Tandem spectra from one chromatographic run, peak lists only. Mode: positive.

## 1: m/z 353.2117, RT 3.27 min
83.0869:7 84.0838:4 86.0993:3 98.0987:5 120.0824:8 121.0867:3 122.0624:3 126.0947:17 130.0895:3 136.0780:45 137.0629:11 146.0634:4 146.0989:6 147.0463:3 151.0790:3 162.0951:4 164.0741:100 165.0581:16 166.0604:3 174.1324:5 181.0532:4 182.0847:8 191.0874:4 192.1052:5 192.1414:7 193.1438:3 194.1206:4 205.1374:5 210.1159:36 211.1034:5 249.1201:5 261.1088:3 333.1707:5 335.1597:3 335.1962:3 351.1837:34

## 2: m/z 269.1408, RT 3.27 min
115.0559:16 116.0633:13 128.0638:23 129.0725:49 131.0876:45 141.0720:33 142.0801:14 144.0593:38 145.0666:20 146.0746:17 155.0636:11 157.0667:31 158.0759:16 159.0836:100 161.0623:19 161.0993:24 167.0735:13 169.0759:14 170.0769:42 171.0833:24 173.0632:13 174.0689:18 175.0793:17 187.0795:56 189.0592:17 189.0943:21 203.0726:34 204.0822:38 205.0873:14 216.0826:14 219.1068:16 231.1045:16 249.1167:69 250.1221:15 252.1741:13 267.1614:60

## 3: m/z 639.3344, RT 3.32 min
116.0728:32 120.0831:23 187.1486:12 200.0960:12 215.1434:12 218.1070:22 236.1178:27 249.1278:10 251.1445:20 263.1445:100 264.1478:15 265.1601:34 269.1551:12 279.1399:31 293.1551:33 295.1714:63 296.1743:12 297.1515:15 313.1826:53 314.1855:11 323.1665:48 324.1700:10 331.1930:44 332.1962:9 341.1782:33 349.2039:14 359.1883:20 377.1992:9 426.2109:11 440.2262:22 470.2375:24 471.2400:8 488.2480:11 555.2904:14 585.3016:18 621.3235:9

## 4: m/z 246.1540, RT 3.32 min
91.0566:2 107.0878:2 109.0759:3 141.0250:2 142.0752:3 151.0793:3 157.0793:4 160.0872:2 166.0224:3 174.1084:2 178.0968:3 183.0468:2 183.1132:6 184.0313:6 187.1026:5 192.1189:7 193.1037:3 193.1250:2 196.1102:4 201.0582:5 201.1320:8 202.0421:5 202.1113:4 206.1319:2 210.1379:10 211.1151:2 215.0274:2 215.1407:5 219.1393:6 223.1341:3 224.1458:8 228.1433:56 229.1466:2 233.1522:2 237.1487:100 246.1542:58

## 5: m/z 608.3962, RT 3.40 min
89.0613:7 133.0895:12 137.0610:3 164.0738:11 167.0756:3 177.1165:4 180.1063:4 182.0852:15 206.1193:10 256.0554:7 263.1433:6 267.1625:100 268.1658:12 285.1361:14 291.1276:11 293.1503:6 307.1625:6 319.1143:4 319.1771:4 337.1113:7 345.1243:5 347.1652:66 348.1681:13 349.1663:3 363.1306:28 364.1342:5 365.1465:19 365.2026:7 367.2156:4 381.1416:32 382.1438:6 399.1482:5 442.2811:5 605.2758:4 605.3364:4 606.3624:10

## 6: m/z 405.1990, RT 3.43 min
105.0362:2 105.0719:3 107.0509:5 120.0827:9 123.0473:4 131.0520:5 133.0676:5 133.1034:3 137.0624:3 143.1212:15 152.0495:2 161.0632:8 163.0799:9 164.0780:4 166.0899:18 167.0741:100 168.0770:10 171.1163:8 175.0786:3 180.1053:3 181.0922:2 192.0807:2 193.0907:13 201.0966:2 219.1088:4 220.0339:2 233.1221:2 237.1285:4 238.0445:3 240.0919:3 256.0553:7 263.1464:2 323.1322:2 381.1398:2 403.2566:2 405.2005:3

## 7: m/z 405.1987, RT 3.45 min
107.0893:3 120.0827:3 123.0463:4 126.0936:3 131.0522:5 133.0688:4 136.0806:3 137.0629:3 138.0658:2 143.1203:5 145.1050:2 149.0629:3 151.0758:3 160.0787:2 161.0637:9 163.0800:13 166.0921:4 167.0743:100 168.0773:10 174.0712:3 175.0790:3 180.1058:5 181.0901:5 187.0790:2 193.0903:12 201.0969:2 205.0936:2 219.1068:4 231.0862:2 240.0919:3 256.0546:6 263.1456:3 267.1833:3 402.2937:2 403.2403:3 405.2029:6

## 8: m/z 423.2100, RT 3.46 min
105.0739:1 107.0508:4 121.0664:2 123.0475:2 124.0541:2 131.0517:2 133.0666:4 137.0616:3 145.0685:2 147.0463:1 151.0804:2 152.0513:2 159.0838:2 161.0631:6 163.0796:6 167.0739:100 168.0782:11 173.0653:1 173.1007:2 175.0791:2 180.1064:4 181.0887:4 187.0779:3 192.0841:2 193.0899:10 195.1029:2 201.0961:2 205.0908:2 207.1054:2 208.1023:2 219.1062:4 233.1232:4 237.1162:1 421.1954:3 421.2268:2 423.2083:8

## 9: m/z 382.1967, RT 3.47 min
89.0609:8 120.0833:7 123.0455:6 133.0892:8 137.0635:7 149.0612:14 153.0584:11 154.0620:7 161.0680:7 162.0216:8 163.0316:8 207.0586:9 227.0638:9 233.0743:8 245.0755:19 251.0856:13 259.1234:7 260.1321:28 261.1371:12 263.0858:20 267.1246:9 277.1008:11 303.1453:9 305.1632:16 331.1776:8 347.1741:11 349.1881:10 357.6772:9 363.1856:8 365.1999:14 375.2059:7 379.1829:11 379.6913:42 380.1877:21 380.2532:9 382.1971:100

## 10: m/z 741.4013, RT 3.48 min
741.4023:100

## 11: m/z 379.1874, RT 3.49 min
89.0612:9 97.1032:14 120.0836:20 123.0468:8 125.0991:29 135.0840:7 149.0630:23 153.0580:12 161.0673:13 171.1057:31 174.0749:7 180.1059:10 181.0431:7 183.0818:11 189.0465:9 189.1164:68 204.0858:6 207.0596:16 233.0753:9 245.0733:13 248.1452:6 251.0838:17 260.1163:7 263.0890:9 277.1027:14 282.1283:7 303.1450:6 305.1623:9 321.1282:6 347.1751:10 349.1924:7 357.1742:16 357.6777:7 375.2072:7 377.1688:7 379.1880:100

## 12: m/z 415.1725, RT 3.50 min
107.0519:3 132.0512:2 136.0786:2 149.0759:4 153.0260:2 164.0745:2 167.0736:1 171.0360:3 173.0630:2 180.1063:3 189.0478:6 201.0487:1 205.0908:2 206.0854:3 207.0600:2 209.0535:8 227.0641:34 228.0680:4 232.1031:2 245.0750:99 246.0786:11 247.0789:2 263.0857:100 264.0888:11 265.0912:2 267.0804:1 281.0963:7 283.1181:1 293.1566:1 294.1646:1 353.1557:1 395.1737:2 412.2629:2 413.2179:2 413.2551:3 415.1745:9

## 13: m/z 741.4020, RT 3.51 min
89.0608:1 133.0878:2 167.0748:1 177.1159:1 303.1400:1 303.1782:1 367.2155:1 381.0950:2 381.1378:1 445.1918:1 532.2802:2 533.2836:1 551.1907:2 552.2076:1 553.2391:1 555.2043:1 555.2585:1 738.3615:1 741.4014:100

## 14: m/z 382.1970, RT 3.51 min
89.0626:18 119.0894:16 120.0846:22 121.0889:17 124.0783:33 125.0971:14 126.0930:17 135.1163:17 145.1042:20 147.0827:17 149.0614:15 162.0216:44 180.1055:100 181.1085:24 183.0828:17 188.0381:22 211.0986:22 220.1385:28 221.1676:17 225.1097:18 227.0614:23 233.0744:17 236.1329:16 237.1613:17 245.0743:95 248.1443:44 249.1109:15 260.1328:18 263.0855:71 267.1260:24 337.0918:29 363.1869:27 365.1977:30 379.2234:18 380.1902:39 382.1998:91

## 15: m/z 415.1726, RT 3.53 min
86.0983:2 100.0787:1 107.0523:2 116.0746:1 124.0790:2 136.0817:2 145.1052:1 149.0775:4 151.0775:2 171.0365:2 180.1074:4 181.0563:1 189.0488:5 206.0856:5 206.1227:1 207.0581:2 209.0535:6 227.0641:33 228.0683:3 232.1019:2 245.0752:96 246.0781:9 259.1708:2 263.0865:100 264.0907:11 265.0903:2 281.0961:6 283.1147:2 293.1573:3 294.1628:1 395.1723:2 412.2701:3 413.1817:1 413.2204:3 413.2584:5 415.1734:7

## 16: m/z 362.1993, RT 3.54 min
89.0621:2 105.0364:4 126.0926:2 132.0818:3 133.0886:3 146.0990:6 160.1167:3 162.0706:2 163.0788:7 166.0896:10 175.1270:3 180.1075:5 185.0740:5 188.1162:2 192.1059:9 206.1225:100 207.0631:3 207.1248:12 217.1367:6 218.1223:19 219.1281:2 220.1372:3 221.1698:2 235.1499:30 236.1540:6 245.0755:3 251.0820:2 263.0851:4 300.1727:3 342.1757:2 346.2570:6 359.6904:4 360.1904:4 360.2311:3 360.3183:6 362.2002:10

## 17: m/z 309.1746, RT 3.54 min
83.0872:3 91.0559:1 107.0887:1 119.0882:1 120.0824:1 121.0680:1 123.0829:1 124.0787:2 126.0941:6 135.0837:1 135.1209:1 137.0479:1 138.0946:3 145.1055:1 149.1212:1 166.0893:5 167.0913:1 194.1209:1 227.0634:2 245.0742:5 249.1554:2 263.0869:4 263.1819:1 289.1475:10 290.1468:2 290.2188:3 291.1714:5 291.2167:1 307.0800:1 307.1579:100 307.2133:1 309.1740:72

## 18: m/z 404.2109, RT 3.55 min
89.0623:10 99.0462:6 133.0889:8 137.0642:3 145.1048:4 161.0666:7 163.0802:4 166.0899:4 167.0736:9 177.1154:4 180.1056:6 183.0824:5 189.0474:4 206.1229:6 207.0592:6 233.0724:6 245.0783:3 251.0867:9 260.1171:5 261.1343:5 263.0869:4 277.1016:7 279.1401:7 303.1487:6 305.1672:7 331.1789:6 347.1767:9 349.1908:10 375.2083:8 379.1916:6 391.2052:15 393.2182:7 401.2027:25 401.7042:28 402.2055:10 404.2101:100

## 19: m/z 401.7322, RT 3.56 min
89.0614:92 99.0454:57 133.0896:80 161.0675:46 163.0797:29 166.0902:29 167.0738:29 174.0738:30 177.1153:40 180.1075:43 205.0971:29 206.1239:42 207.0592:53 233.0757:73 245.0748:35 251.0854:84 259.1230:28 260.1166:62 261.1355:51 263.0833:29 274.1386:29 277.1017:77 282.1302:32 303.1443:40 305.1605:46 321.1305:36 331.1792:43 347.1771:44 349.1909:64 375.2121:30 379.1884:90 391.2017:58 393.2168:44 399.2145:100 399.3186:29 400.2165:43

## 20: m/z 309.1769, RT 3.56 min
81.0726:2 83.0878:6 91.0566:2 93.0716:1 105.0714:1 120.0826:2 123.0847:2 124.0789:3 126.0936:12 131.0858:2 133.1045:2 135.1085:2 136.0771:1 138.0940:6 145.1060:2 147.1203:2 148.0783:2 148.1122:1 149.0627:1 166.0905:12 180.1055:1 181.0545:1 204.1084:1 245.0756:2 263.1830:2 289.1488:10 290.1515:2 290.1839:1 290.2198:7 291.1332:1 291.1731:6 291.2224:1 292.1733:1 307.1585:100 307.2035:2 309.1739:63

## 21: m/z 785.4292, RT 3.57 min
133.0897:1 445.1938:1 459.2128:1 785.4290:100

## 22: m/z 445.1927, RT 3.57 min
107.0512:14 120.0840:3 124.0783:4 130.1258:24 136.0776:4 137.0623:2 141.0687:4 149.0637:2 151.0424:4 168.1066:3 180.1059:24 181.1063:3 182.1225:3 185.1703:3 203.0395:9 206.1223:100 207.1248:12 214.1134:5 221.0504:9 231.0957:3 249.1063:6 277.1966:8 278.1816:23 279.1817:4 287.1154:2 295.2076:37 296.2104:7 299.1458:5 302.1849:2 303.1394:3 303.1768:4 317.1587:4 322.2203:2 442.2490:2 443.2630:14 445.1953:6

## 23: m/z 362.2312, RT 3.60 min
89.0604:2 105.0360:4 133.0905:2 146.0995:5 163.0790:6 166.0895:9 175.1271:4 180.1061:7 188.1139:2 192.1068:6 204.0687:3 206.1225:100 207.1259:12 217.1390:6 218.1222:12 219.1291:2 220.1392:3 227.1210:2 228.1440:2 231.0944:2 235.1496:32 236.1524:6 237.1534:5 250.1504:2 255.1161:2 257.1311:2 273.1295:5 274.1320:2 285.1254:2 285.1927:3 294.1952:5 350.2371:2 350.7372:3 359.2405:4 359.7435:19 360.2415:6

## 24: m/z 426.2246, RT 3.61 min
69.0351:3 89.0614:5 99.0462:7 133.0874:3 161.0678:3 177.1161:3 180.1058:8 207.0603:3 208.1014:4 233.0759:3 251.0856:4 261.1351:3 277.0997:4 287.1500:4 303.1469:5 304.1472:3 305.1615:3 321.1300:2 331.1803:4 347.1775:7 349.1912:8 375.2071:5 391.2021:8 393.2165:7 401.2052:5 401.7060:4 409.1883:2 419.2315:4 423.2157:24 423.7176:20 424.2167:11 426.2251:100

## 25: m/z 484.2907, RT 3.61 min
100.0775:1 107.0509:7 110.0622:1 110.0747:1 112.1145:1 114.0937:4 116.0720:1 143.1209:1 149.0627:4 156.0793:1 157.1358:1 171.1535:6 180.1072:3 188.1810:1 195.1552:2 205.1361:3 206.1226:100 207.1258:15 208.1277:2 277.1971:20 278.2007:4 283.1570:2 318.2246:53 319.2171:15 320.2173:3 336.2356:47 337.2387:12 338.2434:1 360.1257:2 425.2538:1 481.2536:2 482.2555:2 482.2909:2 484.2934:6

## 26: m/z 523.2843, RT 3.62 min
87.0459:2 89.0616:6 111.0472:2 116.0732:2 120.0827:2 133.0892:5 137.0616:2 173.0816:2 180.1069:4 181.0519:4 207.0600:2 217.1092:5 229.1619:2 230.1616:2 243.1291:2 251.0864:4 261.1356:5 263.1419:2 277.1044:4 283.1566:4 305.1642:6 307.1579:2 349.1908:8 365.1586:2 393.2187:6 412.3295:2 437.2459:4 477.2490:2 498.2614:5 498.7654:4 510.2969:2 520.2758:72 520.7778:42 521.2779:25 521.7788:5 523.2841:100

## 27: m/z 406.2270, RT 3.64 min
89.0623:15 107.0879:3 123.0821:3 133.0890:13 137.0625:5 144.0805:4 149.0995:3 161.0667:3 163.0321:3 166.0925:7 167.0735:3 177.1153:7 180.1088:5 196.0902:4 206.1240:9 207.0581:8 218.1016:3 221.1434:3 225.1490:3 233.0760:5 240.1159:3 251.0851:9 257.0504:4 277.1026:6 279.1403:9 321.1304:4 348.0937:5 381.2073:3 381.7052:5 389.2048:4 391.2141:6 403.2208:12 403.7207:28 404.2164:8 406.2275:100

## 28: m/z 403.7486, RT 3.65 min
89.0616:62 107.0886:16 133.0893:100 144.0806:26 149.0992:16 161.0669:27 163.0296:18 163.0803:19 166.0902:43 167.0742:17 177.1161:44 180.1063:19 189.0478:17 196.0878:16 205.0937:21 206.1227:71 207.0583:38 216.1635:17 217.1083:18 218.1016:30 233.0768:49 240.1172:17 251.0863:75 261.1313:17 262.1295:23 277.1020:56 278.1063:19 279.1403:58 348.0955:70 365.1595:16 381.2033:40 381.7049:27 389.2016:16 401.2055:27 401.2935:19 402.2168:24

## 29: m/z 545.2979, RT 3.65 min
89.0615:6 133.0888:4 137.0625:2 149.0636:2 155.0743:2 173.0836:2 177.1170:2 180.1076:2 205.0905:4 217.1091:3 233.0829:6 243.1276:2 251.0851:2 261.1367:4 277.1023:3 305.1630:4 321.1294:2 323.1682:4 335.1917:4 337.1126:29 338.1151:6 349.1910:5 393.2174:6 437.2440:3 459.2304:1 498.2630:1 520.2746:7 520.7774:4 521.2695:2 529.2662:7 530.2668:2 542.2895:75 542.7902:46 543.2927:19 543.7947:5 545.2980:100

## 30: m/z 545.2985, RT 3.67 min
89.0617:6 111.0468:2 133.0894:7 149.0640:3 155.0739:2 177.1151:2 180.1072:4 181.0543:17 185.0860:3 217.1108:4 233.0835:11 251.0879:3 261.1368:4 275.1224:2 277.1031:4 305.1633:5 323.1664:5 333.1757:2 335.1575:3 335.1911:9 337.1125:56 337.1703:2 338.1151:9 349.1909:5 393.2173:9 437.2437:5 481.2717:2 520.2755:6 520.7766:4 529.2639:9 530.2668:3 542.2897:80 542.7903:46 543.2928:20 543.7946:5 545.2979:100

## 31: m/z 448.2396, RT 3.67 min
89.0621:6 105.0359:11 120.0833:6 123.0584:6 132.0137:4 133.0895:5 137.0630:5 141.0690:10 145.0341:4 149.0630:36 150.0663:6 180.1068:50 181.1098:10 188.0786:20 207.0596:5 215.0294:5 233.0838:39 234.0877:29 235.0898:24 239.0648:8 250.1494:6 251.0845:5 257.0750:17 275.0867:18 285.0699:6 302.1509:10 349.1911:5 391.2011:5 393.2204:5 435.2290:5 437.2485:5 445.2304:33 445.7326:22 446.2335:9 446.2960:4 448.2384:100

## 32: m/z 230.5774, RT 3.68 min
56.9669:2 77.0401:9 78.0434:1 95.0515:13 100.9931:2 105.0362:100 106.0396:9 117.0036:3 119.0041:4 137.0157:3 145.0205:3 147.9861:1 149.0635:43 150.0667:7 160.9951:18 161.9994:2 163.0321:7 179.0060:37 180.0105:4 181.0415:4 184.0081:2 197.0172:58 198.0205:7 202.0191:1 215.0279:87 216.0314:7 217.0285:2 219.0216:2

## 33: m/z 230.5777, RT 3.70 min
56.9675:2 77.0405:6 78.0445:1 95.0515:13 96.0553:1 100.9932:3 105.0368:93 106.0403:9 117.0036:4 119.0034:3 137.0154:2 145.0223:2 147.9870:1 149.0635:51 150.0676:7 160.9951:21 161.9971:2 163.0322:9 165.9969:2 179.0059:42 180.0104:3 181.0424:6 182.9993:2 184.0099:2 197.0175:75 198.0200:6 201.0096:2 202.0231:1 215.0282:100 216.0314:9 217.0316:3 219.0203:2

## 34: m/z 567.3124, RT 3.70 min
87.0468:1 89.0615:4 133.0892:3 155.0747:2 173.0833:1 177.1170:1 180.1070:2 181.0542:7 199.1028:1 206.1235:1 217.1108:3 233.0783:1 243.1302:1 251.0874:1 261.1376:3 277.1033:2 305.1652:3 321.1306:1 325.0995:1 349.1909:4 361.1820:3 365.1575:1 393.2189:5 394.2206:1 437.2462:4 438.2484:1 481.2733:2 520.2795:1 542.2897:5 542.7911:2 543.2938:1 564.3040:65 564.8058:41 565.3074:19 565.8081:6 567.3129:100

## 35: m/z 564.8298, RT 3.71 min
87.0460:15 89.0618:80 111.0469:16 133.0892:100 137.0620:20 155.0738:23 160.1024:15 173.0830:20 177.1170:33 180.1062:28 181.0540:81 199.1009:14 217.1105:37 233.0840:22 243.1286:19 251.0865:20 261.1382:48 277.1011:14 305.1652:53 349.1920:48 351.1890:15 351.2184:15 353.2007:15 375.2070:15 393.2194:64 394.2221:14 437.2463:48 438.2510:14 481.2760:24 525.3002:13 542.2892:56 542.7928:34 561.3521:17 562.3553:20 563.3160:29

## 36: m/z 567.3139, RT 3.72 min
87.0453:2 89.0623:9 95.0501:2 111.0471:2 133.0894:9 137.0624:2 155.0737:2 173.0838:2 177.1171:3 180.1066:3 181.0534:13 199.1019:2 206.1228:1 217.1096:3 233.0803:2 243.1288:2 251.0857:2 261.1368:4 277.1018:2 305.1638:4 321.1290:1 349.1912:5 359.2422:2 361.1796:4 393.2182:6 437.2439:6 481.2748:3 542.2879:4 542.7936:2 564.3036:60 564.3708:3 564.8051:35 565.3059:18 565.3805:4 565.8085:5 567.3122:100

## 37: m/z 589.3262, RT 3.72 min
87.0465:1 89.0622:4 133.0892:5 137.0635:1 155.0739:1 173.0835:1 177.1170:1 180.1059:1 181.0541:9 182.0574:1 185.0844:2 199.1024:1 217.1104:2 233.0794:1 243.1305:1 261.1369:3 277.1037:1 287.1546:1 305.1637:3 325.1001:1 349.1920:3 383.1818:1 393.2195:4 395.1588:1 401.1945:1 437.2453:3 481.2715:2 564.3029:3 564.8070:2 565.3016:1 586.3172:57 586.8186:34 587.3204:16 587.8218:4 589.3260:100

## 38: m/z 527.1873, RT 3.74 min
140.0510:3 149.0647:3 153.0584:9 154.0640:3 155.0742:5 156.1077:3 161.1364:7 180.1081:6 181.0542:100 182.0578:10 185.0857:26 186.0895:3 199.0657:6 206.1232:3 233.0852:3 235.1500:3 255.2171:7 289.1601:4 319.1576:4 321.1754:2 325.1003:8 343.1141:3 353.1870:20 354.1898:4 360.2359:2 412.3316:23 413.3347:7 430.3399:12 431.3437:4 463.2651:3 510.2992:34 511.3027:9 512.3067:2 524.2661:3 525.2294:15 525.3157:7

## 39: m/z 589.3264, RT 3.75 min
87.0459:1 89.0612:4 111.0472:1 133.0889:5 137.0642:1 155.0747:1 173.0819:1 177.1170:1 181.0521:1 199.1013:1 217.1097:2 243.1286:1 251.0859:1 261.1369:3 277.1039:1 287.1546:1 305.1650:3 321.1290:1 341.1556:1 349.1915:4 350.1951:1 393.2179:5 394.2222:1 437.2455:4 438.2490:1 481.2704:3 525.2986:1 564.3041:3 564.8061:2 565.2999:1 569.3262:1 586.3171:52 586.8184:31 587.3202:15 587.8206:4 589.3259:100

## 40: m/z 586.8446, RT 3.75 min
87.0467:19 89.0618:79 111.0470:13 133.0891:100 137.0621:14 155.0735:22 173.0836:16 177.1175:30 181.0529:15 199.1009:18 217.1104:34 243.1295:17 261.1373:38 277.1032:15 287.1563:22 297.1614:14 305.1643:46 331.1819:13 341.1568:92 342.1565:12 349.1923:48 393.2181:57 394.2221:15 437.2464:56 438.2502:13 447.1083:17 481.2733:42 525.3016:16 564.3008:42 564.8056:17 565.2982:13 583.3907:14 585.3303:12

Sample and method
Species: Homo sapiens
Instrument: impact
Method: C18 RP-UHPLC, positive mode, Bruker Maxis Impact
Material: Urine
Dataset: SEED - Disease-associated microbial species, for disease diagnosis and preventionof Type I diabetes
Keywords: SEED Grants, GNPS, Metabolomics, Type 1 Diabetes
